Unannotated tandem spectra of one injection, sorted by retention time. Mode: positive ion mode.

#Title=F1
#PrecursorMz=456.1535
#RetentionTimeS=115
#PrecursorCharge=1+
      M/Z Intensity
===================
  78.9869         2
 136.0617       100
 142.0861         3
 150.0547        14
 268.1006         3
 310.0598         3
 456.1557        25
END

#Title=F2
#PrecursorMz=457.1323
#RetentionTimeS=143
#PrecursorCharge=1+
      M/Z Intensity
===================
 185.0592         5
 187.0746         3
 203.0694         5
 213.0545         8
 231.0650        37
 249.0754         8
 259.0603         2
 264.8195         2
 277.0701        10
 340.7042         2
 344.1500         2
 448.7921         2
 457.1313       100
END

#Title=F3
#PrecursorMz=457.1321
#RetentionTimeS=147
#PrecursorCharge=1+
      M/Z Intensity
===================
  97.1254         4
 163.0869         4
 185.0601         7
 187.0757         6
 203.0711         8
 213.0551         7
 228.7748         3
 231.0653        44
 249.0757        11
 277.0712        12
 307.8447         4
 325.7958         3
 335.9344         3
 457.1310       100
END

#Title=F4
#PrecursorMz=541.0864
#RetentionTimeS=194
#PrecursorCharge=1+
      M/Z Intensity
===================
 129.0683         5
 184.1495         5
 289.0378        13
 313.0386        12
 315.0177        19
 331.0495        18
 333.0286        21
 357.0274       100
 375.0385        81
 393.0498         8
END

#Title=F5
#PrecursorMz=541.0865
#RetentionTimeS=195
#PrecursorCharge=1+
      M/Z Intensity
===================
 109.0669         6
 313.0381         9
 315.0186        20
 331.0490        20
 333.0287        23
 357.0276       100
 375.0387        66
 393.0488         9
 461.0289         7
 510.7603         6
END

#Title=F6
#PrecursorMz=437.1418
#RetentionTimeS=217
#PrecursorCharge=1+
      M/Z Intensity
===================
  66.0232         2
 203.0524        12
 211.0727         8
 228.1752         3
 257.0776         6
 336.6557         4
 419.1284        13
 437.1411       100
END

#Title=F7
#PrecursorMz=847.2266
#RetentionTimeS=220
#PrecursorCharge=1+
      M/Z Intensity
===================
 112.8791         5
 120.0501         5
 203.0524        33
 251.0669        44
 265.1609         8
 295.0574       100
 313.0679        34
 349.2335         7
 377.0842        97
 493.1298        73
 694.9234         7
 747.2269        12
END

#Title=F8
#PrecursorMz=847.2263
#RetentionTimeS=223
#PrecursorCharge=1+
      M/Z Intensity
===================
 123.9112         3
 164.9351         3
 203.0525        47
 215.0532         5
 251.0676        35
 269.0785         3
 295.0573        92
 313.0676        42
 377.0835       100
 401.9157         3
 449.1426         4
 493.1311        73
 547.5056         3
 618.6605         3
END

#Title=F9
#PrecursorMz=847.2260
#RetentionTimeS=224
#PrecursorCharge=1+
      M/Z Intensity
===================
 156.9240         4
 203.0524        54
 235.8164         3
 241.7357         5
 250.9048         4
 251.0675        34
 267.1350         3
 295.0575        98
 313.0680        43
 359.0713         4
 377.0836       100
 425.7270         3
 493.1313        81
 747.1386         5
END

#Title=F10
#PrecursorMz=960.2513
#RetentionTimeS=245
      M/Z Intensity
===================
 231.0648        29
 232.0684        14
 273.0754       100
 291.0860        65
 292.0494        20
 292.0894        23
 293.0919        11
 301.0544        15
 309.0965        15
 310.0996         9
 371.0432        16
 389.0540        22
 391.0857        27
 509.0960        31
END

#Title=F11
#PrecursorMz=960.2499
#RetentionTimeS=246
      M/Z Intensity
===================
 231.0648        35
 232.0682        14
 273.0753       100
 291.0859        68
 292.0492        20
 292.0894        23
 293.0921        11
 301.0542        18
 309.0965        15
 371.0436        14
 389.0540        21
 391.0858        28
 509.0961        32
 527.1066         9
END

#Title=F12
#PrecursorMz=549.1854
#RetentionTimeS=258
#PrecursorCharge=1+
      M/Z Intensity
===================
  78.8692         3
 177.0082         4
 189.0072         6
 219.0188         4
 231.0178        13
 249.0276        44
 251.0960         6
 267.0389         7
 269.1057         5
 291.0385       100
 309.0508         8
 371.1390        14
 414.4816         4
 503.1790        80
END

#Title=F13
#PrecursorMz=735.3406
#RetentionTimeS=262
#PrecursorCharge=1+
      M/Z Intensity
===================
  54.9812         3
  55.0698         3
 123.9232         4
 164.9434         4
 314.9216         4
 333.0786        10
 335.0953        10
 423.2346        13
 425.2510        67
 528.5485         4
 735.3392       100
END

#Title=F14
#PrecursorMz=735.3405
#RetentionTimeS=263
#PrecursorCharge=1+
      M/Z Intensity
===================
 114.0171         4
 181.1127         4
 333.0791         9
 335.0954         7
 423.2337        13
 425.2503        52
 658.3319         5
 735.3394       100
END

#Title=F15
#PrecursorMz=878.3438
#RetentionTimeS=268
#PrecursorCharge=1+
      M/Z Intensity
===================
 137.0596       100
 151.0753        19
 175.0753        32
 187.0753        13
 199.0754        14
 205.0860        23
 235.0962        17
 323.1262        26
 335.1263        22
 418.1424        11
 459.1793        21
 471.1794        11
 489.1894        23
 507.2009        24
END

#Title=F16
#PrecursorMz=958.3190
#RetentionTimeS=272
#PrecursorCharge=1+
      M/Z Intensity
===================
 147.0439       100
 165.0546         5
 231.0649         8
 263.0912         3
 291.0858        11
 309.0969        17
 332.3087         2
END

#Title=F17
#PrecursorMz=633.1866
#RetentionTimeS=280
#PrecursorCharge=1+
      M/Z Intensity
===================
 135.0440         3
 139.0388        14
 163.0388       100
 181.0858        20
 231.0649         6
 273.0757         2
 283.0587         3
 301.0702         8
 301.1070         3
 325.1028         3
 329.1026         7
 341.1011         3
 343.1172         3
 463.1372         4
END

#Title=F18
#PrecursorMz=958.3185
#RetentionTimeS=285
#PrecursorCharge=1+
      M/Z Intensity
===================
 147.0439       100
 162.8098         3
 162.9237         3
 181.0875         3
 196.9216         3
 231.0654         6
 291.0862        10
 299.6984         3
 309.0972        11
 336.6544         4
 341.7883         3
 351.3704         3
 745.8734         4
 747.9120         3
END

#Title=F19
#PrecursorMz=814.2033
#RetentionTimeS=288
      M/Z Intensity
===================
 163.0388       100
 164.0422        36
 165.0443        11
 231.0649         9
 232.0685         5
 273.0753        27
 274.0792         3
 291.0859         7
 292.0897         4
 325.0915         6
 326.0952         5
 327.0972         3
 399.0592         3
 671.1291         4
END

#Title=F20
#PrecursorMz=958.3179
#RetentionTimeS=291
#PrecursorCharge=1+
      M/Z Intensity
===================
 147.0439       100
 165.0546         3
 231.0650         9
 273.0756         3
 291.0860        14
 309.0968        12
END

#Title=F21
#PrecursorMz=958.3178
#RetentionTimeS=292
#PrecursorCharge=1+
      M/Z Intensity
===================
 147.0439       100
 165.0555         2
 231.0650         9
 249.0763         2
 273.0764         4
 291.0858        15
 309.0966        15
END

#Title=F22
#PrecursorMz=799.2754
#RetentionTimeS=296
      M/Z Intensity
===================
 119.0487         5
 147.0440       100
 148.0472        50
 149.0490        17
 231.0650         8
 232.0678         5
 273.0762        16
 281.7540         5
 291.0858        10
 292.0894        16
 293.0915        10
 310.1006         6
 365.0525         8
 568.1611         6
END

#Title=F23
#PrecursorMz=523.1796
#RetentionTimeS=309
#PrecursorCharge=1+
      M/Z Intensity
===================
 291.0384        12
 317.0841        97
 387.0337         2
 487.1882         4
 523.1785       100
END

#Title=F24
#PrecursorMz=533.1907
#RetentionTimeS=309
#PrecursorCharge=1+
      M/Z Intensity
===================
 201.0061         4
 219.0174         3
 231.0169         5
 249.0278        26
 267.0387         7
 277.0241         4
 291.0384        69
 309.0498         7
 336.6807         3
 336.7152         3
 337.0436         3
 355.1428         6
 373.1538         5
 487.1848       100
END

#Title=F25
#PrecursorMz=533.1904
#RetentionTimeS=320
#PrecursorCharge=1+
      M/Z Intensity
===================
  81.0705         5
 147.9956         4
 156.9861         4
 163.9394         4
 220.8988         5
 231.0180        17
 249.0284        58
 267.0386         6
 291.0379        77
 307.1242         4
 355.1433         6
 364.9004         5
 367.1414        29
 487.1845       100
END

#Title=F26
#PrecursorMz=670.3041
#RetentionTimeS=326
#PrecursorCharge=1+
      M/Z Intensity
===================
  96.9259         6
 160.0331         5
 187.9841         5
 208.8822         6
 246.1148         5
 337.3543         6
 345.0962        20
 346.1008        23
 346.1979       100
 347.0945        89
 424.9050         6
 496.1704         6
 643.8846         6
 670.3028        66
END

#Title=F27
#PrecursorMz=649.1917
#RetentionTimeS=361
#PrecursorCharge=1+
      M/Z Intensity
===================
 123.0447        21
 135.0438        28
 139.0390        89
 163.0389        82
 181.0857       100
 273.0749        27
 283.0604        23
 301.0713        43
 301.1078        27
 325.1078        33
 329.1008        29
 341.1037        25
 343.1206        21
 463.1410        20
END

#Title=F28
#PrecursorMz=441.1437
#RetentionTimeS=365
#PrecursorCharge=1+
      M/Z Intensity
===================
  98.9761         8
 158.9967        16
 173.0118        30
 177.0068        14
 191.0224        14
 201.0068         9
 219.0190        21
 237.0281        15
 244.9969        15
 336.8444        10
 355.1422       100
 373.1533        63
 396.1706         7
 397.1533        34
END

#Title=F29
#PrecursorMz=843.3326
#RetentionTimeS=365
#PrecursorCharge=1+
      M/Z Intensity
===================
 155.0862         7
 173.0125        12
 244.9975        10
 309.7124         7
 336.8065         8
 336.8423        14
 355.1426        79
 364.3022         8
 373.1529        40
 397.1530       100
 415.1660        17
 441.1444        30
 606.5256         9
 745.7654         8
END

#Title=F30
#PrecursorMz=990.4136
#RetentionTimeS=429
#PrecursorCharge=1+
      M/Z Intensity
===================
  70.0658        10
 314.1166        16
 332.1276       100
 336.8059        12
 350.1394        41
 360.1228        25
 376.1181        21
 378.1330        71
 404.1119        19
 426.1547        17
 429.1820         9
 457.1757        19
 896.3820        13
 928.4086        18
END

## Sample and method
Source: Plumeria rubra
Acquired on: Orbitrap Fusion
Material: stem
Setting: botanical garden, adult live plants
Data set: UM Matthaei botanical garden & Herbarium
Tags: Plant peptides
